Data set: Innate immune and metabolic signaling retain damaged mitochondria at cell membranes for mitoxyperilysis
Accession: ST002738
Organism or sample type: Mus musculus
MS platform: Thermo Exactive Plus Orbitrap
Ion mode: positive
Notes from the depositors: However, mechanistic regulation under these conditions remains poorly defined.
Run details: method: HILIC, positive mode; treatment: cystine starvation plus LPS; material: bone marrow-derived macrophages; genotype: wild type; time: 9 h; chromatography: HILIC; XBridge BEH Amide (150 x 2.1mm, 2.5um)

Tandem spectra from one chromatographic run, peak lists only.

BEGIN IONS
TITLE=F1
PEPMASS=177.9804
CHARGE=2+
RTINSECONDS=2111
118.9674 999
135.9701 709
154.9646 498
177.9806 481
153.9806 396
133.9908 330
159.9700 110
136.9541 108
160.0456 86
136.9779 80
88.0215 69
172.9752 55
59.9305 49
95.9514 49
195.9915 48
100.9568 45
77.9408 43
142.0351 26
END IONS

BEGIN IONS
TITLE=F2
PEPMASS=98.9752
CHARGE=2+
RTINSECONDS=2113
56.9650 999
98.9753 481
116.9858 434
END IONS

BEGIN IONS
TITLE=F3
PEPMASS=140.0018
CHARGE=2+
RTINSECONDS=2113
98.9753 999
116.9859 910
134.9964 539
116.9719 162
56.9651 145
153.0070 68
57.9350 22
END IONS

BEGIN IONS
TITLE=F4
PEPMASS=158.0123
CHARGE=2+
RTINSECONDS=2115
116.9719 999
98.9753 455
116.9858 393
152.9691 374
134.9964 230
134.9585 91
131.9954 89
57.9351 70
93.9559 53
170.9796 53
75.9453 42
175.9851 42
56.9651 31
153.0070 25
END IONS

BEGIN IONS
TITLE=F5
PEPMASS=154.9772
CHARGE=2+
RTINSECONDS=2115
149.9719 999
131.9614 774
69.9610 107
67.0543 79
167.9825 79
109.1012 48
113.9507 39
172.9878 38
154.9772 35
71.9403 26
110.9874 22
END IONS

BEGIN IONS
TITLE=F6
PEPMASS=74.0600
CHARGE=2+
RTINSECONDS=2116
74.0600 999
57.0338 290
56.0498 164
END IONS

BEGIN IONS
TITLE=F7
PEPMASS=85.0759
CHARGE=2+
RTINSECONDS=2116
85.0760 999
68.0496 371
58.0654 177
67.0544 163
57.0702 39
55.9042 23
102.3012 20
66.6096 18
97.6534 18
73.8555 17
74.2326 17
70.0007 17
50.9748 16
END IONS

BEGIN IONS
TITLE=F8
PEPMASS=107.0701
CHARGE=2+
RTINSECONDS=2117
89.0597 999
63.0442 47
107.0702 46
79.0539 29
103.7043 27
110.9731 27
78.0569 27
62.4371 26
70.5513 23
63.4044 23
75.6189 23
63.6362 23
66.0876 22
62.9614 22
64.2149 21
62.8487 20
END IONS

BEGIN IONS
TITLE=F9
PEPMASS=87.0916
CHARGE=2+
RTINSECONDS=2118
87.0917 999
70.0652 557
59.0606 40
72.9371 39
90.9477 38
59.0494 29
END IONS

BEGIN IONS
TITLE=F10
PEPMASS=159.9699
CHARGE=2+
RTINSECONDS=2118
118.9673 999
154.9646 402
142.0349 201
136.9541 96
119.0189 88
178.0560 80
133.9908 79
172.9751 62
59.9304 61
95.9513 58
177.9806 49
77.9407 44
100.9566 33
137.0294 30
150.9688 25
116.9718 25
132.9583 22
118.0347 21
124.0243 20
END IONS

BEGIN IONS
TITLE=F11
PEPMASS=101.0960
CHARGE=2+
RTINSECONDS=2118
57.0701 999
59.0606 386
55.0545 313
119.0189 154
60.0446 77
59.0494 76
56.0498 73
53.0025 70
72.0808 51
84.0444 37
83.0491 27
83.0604 21
END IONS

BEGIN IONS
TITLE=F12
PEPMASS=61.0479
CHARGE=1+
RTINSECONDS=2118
61.0479 999
61.0416 173
END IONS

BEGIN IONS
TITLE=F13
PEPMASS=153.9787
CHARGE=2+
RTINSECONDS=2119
148.9735 999
130.9629 708
109.9890 339
68.9626 259
153.9792 114
86.9731 114
127.9996 92
171.9895 81
70.9418 58
88.9523 58
94.9674 53
166.9840 27
135.9701 24
112.9522 24
76.9567 22
111.9682 21
END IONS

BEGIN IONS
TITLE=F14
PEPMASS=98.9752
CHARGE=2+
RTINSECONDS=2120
56.9650 999
98.9753 473
116.9858 456
71.0491 20
END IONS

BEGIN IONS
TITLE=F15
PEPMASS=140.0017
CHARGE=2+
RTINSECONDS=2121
98.9753 999
116.9858 878
134.9964 526
116.9719 227
56.9650 139
153.0071 75
57.9350 26
END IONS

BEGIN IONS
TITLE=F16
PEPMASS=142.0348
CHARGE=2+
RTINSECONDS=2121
119.0189 999
142.0349 695
137.0295 310
160.0454 257
101.0083 168
118.0348 61
118.9673 52
124.0241 50
136.0455 49
118.9874 29
60.0446 28
116.9719 25
END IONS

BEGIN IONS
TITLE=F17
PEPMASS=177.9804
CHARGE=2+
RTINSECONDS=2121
118.9673 999
135.9701 700
177.9806 467
154.9646 454
153.9806 378
133.9908 322
159.9701 137
136.9541 118
136.9779 79
172.9753 74
195.9913 70
160.0455 65
88.0215 61
59.9304 54
95.9514 46
77.9407 43
100.9567 38
131.9750 24
116.9718 24
END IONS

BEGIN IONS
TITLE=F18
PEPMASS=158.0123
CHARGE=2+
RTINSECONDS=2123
116.9718 999
98.9753 464
116.9857 390
152.9690 378
134.9964 219
131.9953 85
134.9585 77
57.9350 72
93.9558 70
170.9796 68
175.9850 44
75.9452 40
56.9650 26
153.0069 25
END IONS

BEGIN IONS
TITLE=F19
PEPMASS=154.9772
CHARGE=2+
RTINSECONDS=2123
149.9719 999
131.9613 778
69.9610 109
67.0543 91
167.9824 60
109.1011 43
71.9402 32
154.9772 31
113.9505 31
172.9876 27
END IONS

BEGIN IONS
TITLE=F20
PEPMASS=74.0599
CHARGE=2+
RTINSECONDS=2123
74.0600 999
57.0338 278
56.0498 136
END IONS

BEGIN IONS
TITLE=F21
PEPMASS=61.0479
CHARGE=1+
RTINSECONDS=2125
61.0479 999
61.0416 168
END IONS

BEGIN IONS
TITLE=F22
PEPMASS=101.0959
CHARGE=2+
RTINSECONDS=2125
57.0701 999
59.0606 420
55.0545 342
119.0189 149
60.0446 89
56.0498 84
59.0494 75
53.0025 65
72.0808 57
83.0491 28
84.0444 21
END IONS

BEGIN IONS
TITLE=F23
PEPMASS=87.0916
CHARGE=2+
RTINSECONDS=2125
87.0916 999
70.0651 553
59.0606 39
72.9371 37
90.9476 33
59.0493 26
END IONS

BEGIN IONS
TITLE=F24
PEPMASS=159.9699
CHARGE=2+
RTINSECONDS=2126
118.9673 999
154.9646 396
142.0349 173
136.9540 95
133.9907 86
119.0189 77
95.9513 64
59.9304 63
178.0560 58
172.9751 56
77.9407 43
177.9806 40
100.9566 33
118.0347 25
116.9718 25
150.9689 24
137.0294 24
124.0240 22
136.0454 21
END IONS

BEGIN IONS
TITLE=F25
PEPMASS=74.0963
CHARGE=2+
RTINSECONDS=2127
74.0964 999
57.0338 88
56.0497 41
END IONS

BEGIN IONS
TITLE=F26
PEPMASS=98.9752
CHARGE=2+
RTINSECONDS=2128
56.9651 999
98.9753 484
116.9859 450
END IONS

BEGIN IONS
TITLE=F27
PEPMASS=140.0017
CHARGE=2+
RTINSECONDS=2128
116.9859 999
98.9753 994
134.9965 570
116.9719 210
56.9651 158
153.0070 81
END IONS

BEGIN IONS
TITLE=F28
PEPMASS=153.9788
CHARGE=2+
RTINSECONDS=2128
148.9735 999
130.9629 712
109.9890 297
68.9626 250
153.9793 114
86.9731 111
127.9996 103
171.9895 71
88.9523 60
70.9418 52
94.9674 48
135.9702 31
76.9567 30
166.9840 23
END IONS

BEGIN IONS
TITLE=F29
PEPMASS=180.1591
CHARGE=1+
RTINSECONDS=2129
120.9650 999
156.9623 694
137.9676 595
155.9783 537
119.9955 468
139.9962 226
135.9883 203
178.0011 118
102.9682 113
138.9930 106
120.0198 80
175.9854 63
138.9518 62
138.9755 59
151.9859 57
121.0694 54
61.9280 51
80.0878 49
51.0752 41
END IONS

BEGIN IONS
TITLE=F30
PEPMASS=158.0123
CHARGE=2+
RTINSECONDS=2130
116.9719 999
98.9753 442
116.9858 416
152.9691 390
134.9964 240
131.9954 95
134.9585 93
57.9350 77
170.9797 60
93.9559 60
75.9453 45
175.9851 42
56.9650 33
153.0070 32
END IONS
